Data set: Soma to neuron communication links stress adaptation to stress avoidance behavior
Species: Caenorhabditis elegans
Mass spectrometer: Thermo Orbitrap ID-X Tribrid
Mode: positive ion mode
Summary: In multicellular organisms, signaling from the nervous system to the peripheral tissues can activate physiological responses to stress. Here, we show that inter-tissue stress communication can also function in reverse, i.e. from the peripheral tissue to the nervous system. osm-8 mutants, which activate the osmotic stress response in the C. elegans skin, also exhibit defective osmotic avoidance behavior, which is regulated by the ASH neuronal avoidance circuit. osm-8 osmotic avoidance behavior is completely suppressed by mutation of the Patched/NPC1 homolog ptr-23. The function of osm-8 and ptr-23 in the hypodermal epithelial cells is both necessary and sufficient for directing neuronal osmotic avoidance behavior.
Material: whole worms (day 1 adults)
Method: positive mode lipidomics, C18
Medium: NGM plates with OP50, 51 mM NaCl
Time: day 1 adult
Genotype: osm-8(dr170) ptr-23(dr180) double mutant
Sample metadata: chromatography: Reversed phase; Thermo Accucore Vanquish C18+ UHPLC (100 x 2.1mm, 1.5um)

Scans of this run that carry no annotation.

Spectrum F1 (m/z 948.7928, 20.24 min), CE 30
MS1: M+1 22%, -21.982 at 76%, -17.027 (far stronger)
<pre>
- 131.0852	100%
- 174.2117	86%
- 344.6497	88%
- 853.2637	91%
</pre>

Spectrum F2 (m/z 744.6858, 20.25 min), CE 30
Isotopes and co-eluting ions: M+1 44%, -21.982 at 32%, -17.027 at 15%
<pre>
- 78.0995	47%
- 97.1007	87%
- 109.1014	62%
- 111.1168	71%
- 121.1016	56%
- 305.2482	100%
- 603.5428	66%
- 722.0844	58%
</pre>

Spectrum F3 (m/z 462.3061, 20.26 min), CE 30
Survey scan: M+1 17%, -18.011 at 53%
<pre>
- 52.5407	11%
- 88.1119	100%
- 99.2772	10%
- 102.1276	46%
- 249.4425	10%
- 348.0889	12%
</pre>

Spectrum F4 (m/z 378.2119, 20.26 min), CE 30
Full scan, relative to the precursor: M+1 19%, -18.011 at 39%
<pre>
- 88.1120	100%
- 99.0435	44%
- 102.1272	43%
- 196.8606	43%
- 305.9883	38%
</pre>

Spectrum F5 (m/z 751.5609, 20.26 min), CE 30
<pre>
- 88.1119	100%
- 89.1153	7%
- 467.4109	3%
- 507.4401	3%
- 535.4702	2%
</pre>

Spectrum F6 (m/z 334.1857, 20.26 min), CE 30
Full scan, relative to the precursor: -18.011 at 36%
<pre>
- 54.3702	71%
- 56.3770	86%
- 60.7460	74%
- 66.4096	69%
- 97.0643	100%
- 112.9566	95%
</pre>

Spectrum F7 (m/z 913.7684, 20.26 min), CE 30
<pre>
- 102.1277	54%
- 109.1012	48%
- 119.0853	54%
- 121.1012	73%
- 135.1164	37%
- 185.1328	41%
- 187.1484	49%
- 213.1306	48%
- 267.2094	48%
- 269.7137	40%
- 285.2207	83%
- 325.2737	68%
- 575.5032	100%
- 576.5034	98%
</pre>

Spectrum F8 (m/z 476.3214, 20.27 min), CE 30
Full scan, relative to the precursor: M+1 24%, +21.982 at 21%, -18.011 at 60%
<pre>
- 61.6024	15%
- 74.0964	22%
- 88.1117	100%
- 98.2909	18%
- 102.1277	72%
- 141.8073	19%
- 146.7809	16%
</pre>

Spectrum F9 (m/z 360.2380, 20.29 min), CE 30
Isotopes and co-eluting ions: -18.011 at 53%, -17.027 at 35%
<pre>
- 56.8778	12%
- 77.2187	14%
- 88.1118	100%
- 102.1282	14%
- 305.7208	11%
- 326.6184	11%
</pre>

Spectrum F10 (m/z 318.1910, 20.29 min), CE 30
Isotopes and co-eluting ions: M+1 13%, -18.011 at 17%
<pre>
- 53.0890	81%
- 65.3809	77%
- 114.5006	100%
- 116.8954	88%
- 170.9101	73%
- 175.7925	80%
</pre>

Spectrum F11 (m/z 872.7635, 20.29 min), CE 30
<pre>
- 243.2743	90%
- 322.3550	91%
- 373.1732	100%
- 388.6882	100%
</pre>

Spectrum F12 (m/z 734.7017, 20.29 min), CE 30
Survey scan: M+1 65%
<pre>
- 88.1119	100%
- 104.2209	71%
- 145.6015	80%
- 184.9656	83%
- 352.6200	69%
</pre>

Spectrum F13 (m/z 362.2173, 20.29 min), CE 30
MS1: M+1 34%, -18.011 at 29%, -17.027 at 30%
<pre>
- 50.9625	27%
- 88.1119	100%
- 104.9977	30%
- 274.7339	25%
</pre>

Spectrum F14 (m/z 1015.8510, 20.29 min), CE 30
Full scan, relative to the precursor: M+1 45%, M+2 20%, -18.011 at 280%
<pre>
- 175.7588	86%
- 178.2357	90%
- 216.5867	85%
- 476.1521	100%
</pre>

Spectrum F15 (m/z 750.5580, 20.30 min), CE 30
<pre>
- 88.1119	100%
- 102.1277	3%
</pre>

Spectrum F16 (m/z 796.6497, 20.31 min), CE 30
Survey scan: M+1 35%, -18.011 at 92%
<pre>
- 88.1117	15%
- 796.6491	100%
</pre>

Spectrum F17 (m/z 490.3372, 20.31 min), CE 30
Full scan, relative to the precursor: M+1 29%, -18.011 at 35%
<pre>
- 63.0249	12%
- 88.1120	100%
- 102.1279	33%
- 296.2870	13%
</pre>

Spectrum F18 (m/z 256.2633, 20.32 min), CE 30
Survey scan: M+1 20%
<pre>
- 118.0719	8%
- 194.0096	11%
- 233.7566	9%
- 256.2632	100%
</pre>

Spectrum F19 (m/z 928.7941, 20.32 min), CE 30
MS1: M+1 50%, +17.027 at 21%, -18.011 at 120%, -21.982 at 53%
<pre>
- 102.1277	84%
- 135.1174	33%
- 184.0739	66%
- 185.9422	21%
- 251.2378	24%
- 339.2910	25%
- 373.7630	21%
- 406.9618	23%
- 589.5214	100%
- 590.5189	50%
- 591.5298	37%
</pre>

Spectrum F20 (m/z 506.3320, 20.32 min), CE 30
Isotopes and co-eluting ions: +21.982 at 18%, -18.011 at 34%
<pre>
- 86.4381	9%
- 88.1118	100%
- 89.8309	10%
- 102.1276	17%
- 171.2164	8%
- 215.4540	8%
</pre>

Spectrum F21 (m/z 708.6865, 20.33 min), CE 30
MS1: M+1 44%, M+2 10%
<pre>
- 88.1116	65%
- 138.9963	45%
- 495.2683	81%
- 551.3274	100%
- 572.9550	45%
- 607.3900	47%
- 615.7008	44%
- 653.1588	53%
</pre>

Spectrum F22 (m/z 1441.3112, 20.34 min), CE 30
<pre>
- 155.7402	91%
- 217.5378	82%
- 485.7877	92%
- 1310.0367	100%
</pre>

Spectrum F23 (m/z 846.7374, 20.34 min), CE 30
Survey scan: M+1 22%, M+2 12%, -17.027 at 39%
<pre>
- 125.0869	84%
- 159.2096	75%
- 384.2556	100%
- 563.7943	88%
</pre>

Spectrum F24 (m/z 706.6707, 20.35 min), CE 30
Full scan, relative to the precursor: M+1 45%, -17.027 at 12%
<pre>
- 80.0115	32%
- 81.0698	50%
- 83.0851	39%
- 85.1014	38%
- 95.0856	49%
- 97.1010	100%
- 102.1278	65%
- 111.1176	53%
- 149.1328	42%
- 171.2186	36%
- 245.2254	87%
- 263.2358	78%
- 473.7852	46%
- 485.4297	33%
- 551.3298	52%
</pre>

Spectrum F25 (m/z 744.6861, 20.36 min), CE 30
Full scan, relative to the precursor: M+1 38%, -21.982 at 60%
<pre>
- 87.0862	79%
- 88.1122	100%
- 94.0508	83%
- 101.9954	77%
- 191.1440	89%
- 381.9454	83%
- 445.1084	71%
- 484.4694	79%
</pre>

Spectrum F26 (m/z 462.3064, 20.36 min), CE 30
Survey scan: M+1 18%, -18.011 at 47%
<pre>
- 53.2990	9%
- 53.7286	10%
- 55.7924	10%
- 58.3153	9%
- 72.8406	10%
- 72.8788	10%
- 75.1936	10%
- 88.1118	100%
- 102.1273	51%
</pre>

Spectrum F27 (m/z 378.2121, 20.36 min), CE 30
<pre>
- 65.2698	30%
- 74.0965	46%
- 88.1121	100%
- 103.6633	41%
- 167.6460	36%
- 199.3804	30%
</pre>

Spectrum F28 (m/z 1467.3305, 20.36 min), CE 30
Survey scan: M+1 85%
<pre>
- 157.1749	100%
- 484.4443	100%
</pre>

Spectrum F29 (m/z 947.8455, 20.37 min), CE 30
<pre>
- 101.9598	47%
- 102.1277	100%
- 105.0703	55%
- 109.1014	55%
- 119.0863	62%
- 131.0858	61%
- 340.2963	59%
- 497.0302	49%
- 576.2297	45%
- 625.5173	61%
</pre>

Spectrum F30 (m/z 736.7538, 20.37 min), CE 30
<pre>
- 88.1120	100%
- 133.8005	18%
- 233.9925	20%
- 493.0027	18%
</pre>

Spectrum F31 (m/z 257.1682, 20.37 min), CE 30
<pre>
- 100.8587	13%
- 257.1678	100%
</pre>

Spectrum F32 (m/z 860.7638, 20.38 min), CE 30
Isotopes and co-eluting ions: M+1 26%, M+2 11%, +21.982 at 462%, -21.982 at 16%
<pre>
- 117.8013	75%
- 139.5760	90%
- 561.4874	84%
- 818.8580	100%
</pre>

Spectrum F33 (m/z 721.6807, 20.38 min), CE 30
<pre>
- 97.1012	100%
- 362.9118	73%
- 494.5563	77%
- 494.7819	76%
</pre>

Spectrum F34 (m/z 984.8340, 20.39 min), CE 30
<pre>
- 184.0934	11%
- 292.2506	10%
- 296.2955	14%
- 310.3107	81%
- 311.3146	13%
- 577.5566	100%
- 591.5750	26%
- 859.5890	12%
</pre>

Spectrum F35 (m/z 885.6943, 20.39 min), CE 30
<pre>
- 93.0701	20%
- 95.0857	45%
- 96.0896	18%
- 109.1009	26%
- 121.1015	28%
- 484.6595	24%
- 562.4904	33%
- 563.5035	27%
- 586.4911	23%
- 624.5024	27%
- 636.2672	24%
- 762.1375	24%
- 885.6854	100%
</pre>

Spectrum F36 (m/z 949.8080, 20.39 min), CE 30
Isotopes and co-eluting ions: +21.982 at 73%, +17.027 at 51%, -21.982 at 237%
<pre>
- 256.2014	83%
- 271.8366	100%
</pre>

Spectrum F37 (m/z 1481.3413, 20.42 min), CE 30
<pre>
- 211.4714	100%
- 263.6606	96%
</pre>

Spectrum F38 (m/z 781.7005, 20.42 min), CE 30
<pre>
- 82.8928	83%
- 95.0855	100%
- 224.9187	81%
- 606.7858	89%
</pre>

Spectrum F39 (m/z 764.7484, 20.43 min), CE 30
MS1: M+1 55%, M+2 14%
<pre>
- 88.1119	100%
- 89.1151	2%
- 102.1275	21%
</pre>

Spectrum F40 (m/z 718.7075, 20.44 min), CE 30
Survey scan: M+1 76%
<pre>
- 85.5991	53%
- 88.1115	100%
- 95.5207	58%
- 198.1716	46%
- 240.2124	54%
</pre>

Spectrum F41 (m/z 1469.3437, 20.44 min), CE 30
<pre>
- 153.2233	86%
- 318.2379	100%
- 448.6444	97%
- 572.1640	79%
</pre>

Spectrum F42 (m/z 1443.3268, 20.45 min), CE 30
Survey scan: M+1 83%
<pre>
- 236.1711	97%
- 329.9834	100%
- 477.2524	98%
- 704.1880	93%
</pre>

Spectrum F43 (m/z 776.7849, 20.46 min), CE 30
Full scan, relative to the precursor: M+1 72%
<pre>
- 88.1122	2%
- 89.0595	3%
- 102.1275	100%
</pre>

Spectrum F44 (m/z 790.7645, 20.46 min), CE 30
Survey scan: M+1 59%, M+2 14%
<pre>
- 88.1119	100%
- 184.0740	2%
</pre>

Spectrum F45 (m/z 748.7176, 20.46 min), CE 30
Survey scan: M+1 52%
<pre>
- 86.1644	57%
- 88.1120	100%
- 127.6486	52%
- 156.8087	55%
- 172.3411	54%
</pre>

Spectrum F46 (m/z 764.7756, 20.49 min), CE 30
<pre>
- 88.1119	50%
- 102.1275	100%
- 103.1312	4%
- 208.8595	2%
</pre>

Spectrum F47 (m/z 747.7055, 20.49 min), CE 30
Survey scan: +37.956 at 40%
<pre>
- 81.0701	61%
- 88.1118	63%
- 89.0596	100%
- 97.1010	65%
- 109.1007	54%
- 111.0580	52%
- 113.9623	43%
- 133.0861	83%
- 148.9680	49%
- 279.1813	46%
- 279.8024	55%
- 306.8069	44%
- 496.0547	50%
- 587.3635	53%
</pre>

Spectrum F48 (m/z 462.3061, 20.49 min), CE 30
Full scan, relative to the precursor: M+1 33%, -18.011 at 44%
<pre>
- 74.8919	9%
- 88.1118	100%
- 102.1277	41%
- 428.9943	13%
</pre>

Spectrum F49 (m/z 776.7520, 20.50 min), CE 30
<pre>
- 88.1119	100%
- 102.1274	9%
</pre>

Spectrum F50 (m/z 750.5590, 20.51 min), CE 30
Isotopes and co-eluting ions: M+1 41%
<pre>
- 88.1119	100%
- 102.1278	4%
- 225.0618	2%
- 622.9630	2%
</pre>

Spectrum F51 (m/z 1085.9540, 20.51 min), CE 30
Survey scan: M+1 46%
<pre>
- 310.3103	65%
- 329.1765	26%
- 332.6621	24%
- 548.1205	29%
- 591.5725	100%
- 592.5728	57%
- 821.0255	27%
- 1038.8599	27%
</pre>
